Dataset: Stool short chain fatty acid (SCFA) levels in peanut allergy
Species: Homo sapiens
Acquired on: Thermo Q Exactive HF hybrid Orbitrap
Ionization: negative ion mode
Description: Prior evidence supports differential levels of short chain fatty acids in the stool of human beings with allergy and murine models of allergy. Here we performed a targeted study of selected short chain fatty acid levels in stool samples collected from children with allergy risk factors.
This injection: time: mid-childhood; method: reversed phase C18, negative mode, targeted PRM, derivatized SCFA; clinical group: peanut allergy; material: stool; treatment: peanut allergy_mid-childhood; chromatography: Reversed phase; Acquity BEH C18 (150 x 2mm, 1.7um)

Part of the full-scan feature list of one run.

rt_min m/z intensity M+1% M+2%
4.28 170.9435 3.7e4 - -
4.29 189.9207 5.8e4 - -
4.29 237.9302 8.8e4 - -
4.30 307.8753 4.6e4 - -
4.30 273.9187 6.8e4 - -
4.30 203.8442 6.4e4 - -
4.31 170.9436 3.9e4 - -
4.31 171.8312 6.7e4 - -
4.32 350.8588 4.2e4 - -
4.32 279.9550 4.0e4 - -
4.33 281.9504 5.3e5 - -
4.33 371.9015 1.1e5 - -
4.33 235.9440 8.9e4 - -
4.33 365.8842 5.2e4 - -
4.33 235.9906 3.9e4 - -
4.33 283.9136 3.8e4 - -
4.33 225.8973 5.6e5 - -
4.33 197.9227 8.8e4 - -
4.33 352.8724 4.0e4 - -
4.35 171.8312 7.0e4 - -
4.36 282.9501 3.5e4 - -
4.36 171.8306 6.5e4 - -
4.37 170.9436 3.8e4 - -
4.40 160.9348 3.7e4 - -
4.40 235.8604 3.6e4 - -
4.41 215.8684 5.4e5 - -
4.41 197.9228 8.4e4 - -
4.41 219.8625 6.2e4 - -
4.41 252.9165 6.1e4 - -
4.41 170.9435 4.1e4 - -
4.42 205.8396 8.9e5 - -
4.42 195.8105 2.1e5 - -
4.42 271.9216 1.7e5 - -
4.42 199.8047 1.4e5 - -
4.42 213.8730 3.8e4 - -
4.42 207.8366 8.4e5 - -
4.42 217.8654 3.6e5 - -
4.46 235.9901 3.7e4 - -
4.47 171.8312 7.5e4 - -
4.47 211.8306 3.8e4 - -
4.50 171.8312 7.0e4 - -
4.51 223.9021 3.7e4 - -
4.51 289.0242 4.4e4 - -
4.53 235.8612 3.9e4 - -
4.54 170.9436 3.4e4 - -
4.55 164.9266 8.5e4 - -
4.58 197.8076 2.7e5 - -
4.59 263.8897 1.0e5 - -
4.59 235.9900 3.8e4 - -
4.60 170.9436 3.5e4 - -
4.61 209.8335 2.8e5 - -
4.61 233.9309 3.2e5 - -
4.62 251.8638 5.7e4 - -
4.63 261.8927 1.4e5 - -
4.63 170.9436 4.0e4 - -
4.63 235.9902 3.7e4 - -
4.63 253.8609 5.3e4 - -
4.67 235.8616 3.9e4 - -
4.67 171.8313 8.0e4 - -
4.68 170.9436 3.7e4 - -
4.70 170.9436 3.8e4 - -
4.71 303.9139 3.9e5 - -
4.71 174.8866 6.2e4 - -
4.71 235.9918 3.6e4 - -
4.74 210.0518 7.7e4 8 -
4.76 235.8626 3.6e4 - -
4.77 235.9897 3.8e4 - -
4.79 235.8618 3.6e4 - -
4.80 170.9436 3.7e4 - -
4.80 229.9878 7.7e4 - -
4.88 235.8612 3.6e4 - -
4.88 197.9227 7.1e4 - -
4.90 235.9898 3.5e4 - -
4.90 170.9436 3.9e4 - -
4.93 337.1159 9.2e4 15 -
4.95 173.8286 3.4e4 - -
4.96 171.8312 8.9e4 - -
4.97 170.9436 3.7e4 - -
4.99 235.9900 3.6e4 - -
5.00 164.9266 8.8e4 - -
5.04 360.1055 9.9e4 14 -
5.04 197.9228 7.2e4 - -
5.04 170.9436 3.7e4 - -
5.07 170.9435 3.5e4 - -
5.10 170.9436 3.4e4 - -
5.13 170.9436 3.6e4 - -
5.17 263.0789 3.0e5 13 -
5.20 170.9436 4.1e4 - -
5.23 170.9436 3.6e4 - -
5.35 167.8360 2.5e5 - -
5.36 169.8332 2.4e5 - -
5.42 223.0472 5.2e4 - -
5.45 170.9436 3.7e4 15 -
5.47 287.0637 5.2e4 - -
5.48 224.0676 1.9e6 10 1
5.48 260.0447 6.9e4 11 34
5.48 292.0556 5.2e4 16 -
5.48 368.9906 3.6e4 - -
5.50 197.9227 6.7e4 - -
5.51 170.9436 3.6e4 - -
